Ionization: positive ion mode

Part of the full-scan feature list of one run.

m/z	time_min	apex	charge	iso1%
715.332	10.67	1.9e1	-	-
169.978	10.67	1.4e1	-	-
734.289	10.67	1.4e1	-	-
366.147	10.68	3.8e1	-	-
112.015	10.69	6.8e1	-	-
595.292	10.71	4.6e1	-	-
468.315	10.71	2.3e1	1	43
596.280	10.71	1.6e1	-	-
117.957	10.71	1.5e1	-	-
184.983	10.71	2.3e1	-	-
115.963	10.71	2.2e1	-	-
115.967	10.72	2.8e1	-	-
154.997	10.74	2.5e1	-	-
241.895	10.74	1.8e1	-	-
432.221	10.75	1.6e1	-	-
111.984	10.76	1.7e1	-	-
275.205	10.76	4.8e1	-	-
110.021	10.76	3.6e1	-	-
186.962	10.77	4.6e1	-	-
286.625	10.77	1.9e1	-	-
493.273	10.77	1.9e1	-	-
286.125	10.78	1.3e1	-	-
139.987	10.79	4.2e1	-	-
617.248	10.79	3.0e1	-	-
540.309	10.79	2.1e1	-	-
492.276	10.80	6.5e1	-	-
452.244	10.80	4.4e1	-	-
139.989	10.80	3.6e1	-	-
286.620	10.80	2.1e1	-	-
617.260	10.80	1.9e1	-	-
130.970	10.82	3.0e1	-	-
140.994	10.85	1.5e1	-	-
117.966	10.87	1.3e1	-	-
128.955	10.87	3.9e1	-	-
521.280	10.88	3.2e1	-	-
241.894	10.88	2.5e1	-	-
143.958	10.89	2.2e1	-	-
113.017	10.89	2.0e1	-	-
184.988	10.91	2.3e1	-	-
130.968	10.92	3.5e1	-	-
110.019	10.93	4.6e1	-	-
351.150	10.93	1.9e1	-	-
182.984	10.93	2.7e1	-	-
115.965	10.94	2.1e1	-	-
139.990	10.96	3.6e1	-	-
527.255	10.96	1.8e1	-	-
101.072	10.96	1.3e1	-	-
112.961	10.97	1.5e1	-	-
505.256	10.98	5.5e1	-	-
128.953	10.98	4.1e1	-	-
334.251	10.99	4.8e1	-	-
559.176	10.99	1.9e1	-	-
140.998	11.00	2.1e1	-	-
506.265	11.00	2.0e1	-	-
469.241	11.00	2.0e1	-	-
100.011	11.00	1.6e1	-	-
561.175	11.00	1.4e1	-	-
241.889	11.01	2.4e1	-	-
184.985	11.01	2.3e1	-	-
351.151	11.03	4.3e1	-	-
333.137	11.03	3.7e1	-	-
259.208	11.03	2.5e1	-	-
140.991	11.03	1.9e1	-	-
331.140	11.04	4.5e1	-	-
330.130	11.04	1.8e1	-	-
348.146	11.04	4.7e1	-	-
111.520	11.04	3.3e1	-	-
553.436	11.04	2.3e1	-	-
595.293	11.07	2.5e1	-	-
577.281	11.09	5.9e1	1	36
494.332	11.10	2.5e1	-	-
559.188	11.10	2.4e1	-	-
186.960	11.11	3.1e1	-	-
111.983	11.11	1.7e1	-	-
112.964	11.11	1.5e1	-	-
558.164	11.14	2.9e1	-	-
522.344	11.15	5.7e1	-	-
335.261	11.15	2.6e1	-	-
632.195	11.15	2.6e1	-	-
115.969	11.16	2.3e1	-	-
635.213	11.17	4.1e1	-	-
143.964	11.19	2.6e1	-	-
130.972	11.19	2.5e1	-	-
527.241	11.20	4.2e1	-	-
527.247	11.21	5.4e1	-	-
558.172	11.21	4.9e1	-	-
559.184	11.21	4.3e1	-	-
494.315	11.21	2.2e1	-	-
1009.513	11.22	2.8e1	-	-
563.179	11.22	1.9e1	-	-
139.989	11.23	3.0e1	-	-
488.250	11.24	3.6e1	-	-
982.559	11.24	2.9e1	1	55
538.302	11.24	1.4e1	-	-
141.959	11.25	5.9e1	-	-
452.243	11.25	2.9e1	-	-
354.272	11.25	2.0e1	-	-
635.201	11.26	4.1e1	-	-
291.203	11.26	3.3e1	-	-
537.305	11.26	3.0e1	-	-
560.379	11.26	2.2e1	-	-
281.097	11.26	1.5e1	-	-
528.262	11.26	1.5e1	-	-
469.240	11.26	5.7e1	-	-
561.276	11.26	3.3e1	-	-
111.521	11.26	3.1e1	-	-
101.073	11.28	1.3e1	-	-
997.657	11.28	1.3e1	-	-
112.520	11.29	1.4e1	-	-
482.329	11.30	2.3e1	-	-
542.317	11.30	1.9e1	-	-
452.251	11.31	5.5e1	-	-
288.629	11.31	2.5e1	-	-
636.208	11.33	1.9e1	-	-
548.292	11.33	1.5e1	-	-
412.221	11.34	4.4e1	-	-
240.103	11.34	3.4e1	-	-
471.153	11.34	2.5e1	-	-
460.280	11.34	2.4e1	-	-
278.630	11.34	1.8e1	-	-
143.960	11.34	1.7e1	-	-
571.237	11.35	1.4e1	-	-
288.631	11.36	3.4e1	-	-
165.994	11.36	1.5e1	-	-
113.017	11.37	1.7e1	-	-
632.197	11.37	4.5e1	-	-
581.289	11.37	4.3e1	-	-
507.279	11.37	3.3e1	-	-
637.207	11.37	3.3e1	-	-
141.963	11.38	6.6e1	-	-
596.321	11.38	3.8e1	-	-
559.185	11.38	2.2e1	-	-
241.892	11.39	2.2e1	-	-
100.013	11.39	1.6e1	-	-
497.316	11.40	6.3e1	-	-
560.198	11.40	1.9e1	-	-
632.204	11.41	6.2e1	-	-
128.953	11.41	3.2e1	-	-
275.210	11.41	1.7e1	-	-
546.371	11.42	4.6e1	-	-
507.274	11.42	4.4e1	-	-
634.209	11.42	3.7e1	-	-
498.313	11.42	2.7e1	-	-
261.224	11.43	6.8e1	-	-
538.312	11.43	4.5e1	-	-
568.234	11.43	2.7e1	-	-
354.276	11.44	6.7e1	-	-
532.350	11.44	5.2e1	-	-
569.241	11.44	1.9e1	-	-
482.328	11.45	4.1e1	-	-
992.620	11.46	1.9e1	-	-
412.211	11.47	3.0e1	-	-
130.967	11.48	2.0e1	-	-
139.989	11.48	3.5e1	-	-
143.964	11.48	3.1e1	-	-
158.964	11.50	5.7e1	-	-
507.271	11.50	4.7e1	-	-
955.579	11.51	2.4e1	-	-
460.293	11.53	5.3e1	-	-
983.538	11.53	3.8e1	-	-
569.238	11.53	2.7e1	-	-
293.219	11.53	1.8e1	-	-
534.217	11.53	1.8e1	-	-
337.277	11.53	6.4e1	-	-
982.552	11.53	6.1e1	1	73
561.394	11.53	2.6e1	-	-
997.639	11.53	2.1e1	-	-
500.282	11.53	1.5e1	-	-
141.961	11.54	5.5e1	-	-
546.369	11.54	4.9e1	-	-
506.272	11.54	2.9e1	-	-
467.135	11.54	2.6e1	-	-
338.285	11.54	2.0e1	-	-
1065.441	11.54	1.6e1	-	-
334.249	11.56	6.6e1	-	-
1024.605	11.56	4.7e1	1	54
542.327	11.56	4.6e1	-	-
558.176	11.56	4.6e1	-	-
288.631	11.56	2.9e1	-	-
635.195	11.56	2.1e1	-	-
540.742	11.56	1.7e1	-	-
1024.588	11.57	4.6e1	1	56
1051.637	11.57	2.3e1	-	-
453.244	11.57	2.1e1	-	-
541.256	11.57	1.8e1	-	-
527.243	11.58	5.9e1	-	-
559.181	11.58	4.5e1	-	-
229.053	11.58	3.6e1	-	-
241.200	11.58	2.5e1	-	-
563.195	11.58	2.5e1	-	-
521.681	11.58	2.2e1	-	-
1012.540	11.58	1.8e1	-	-
1077.503	11.58	1.7e1	-	-
211.038	11.58	1.4e1	-	-
354.278	11.59	6.5e1	-	-
412.217	11.59	5.4e1	1	40
259.210	11.59	4.8e1	-	-
229.049	11.59	3.4e1	-	-
539.760	11.59	2.6e1	-	-
1039.684	11.59	2.3e1	-	-
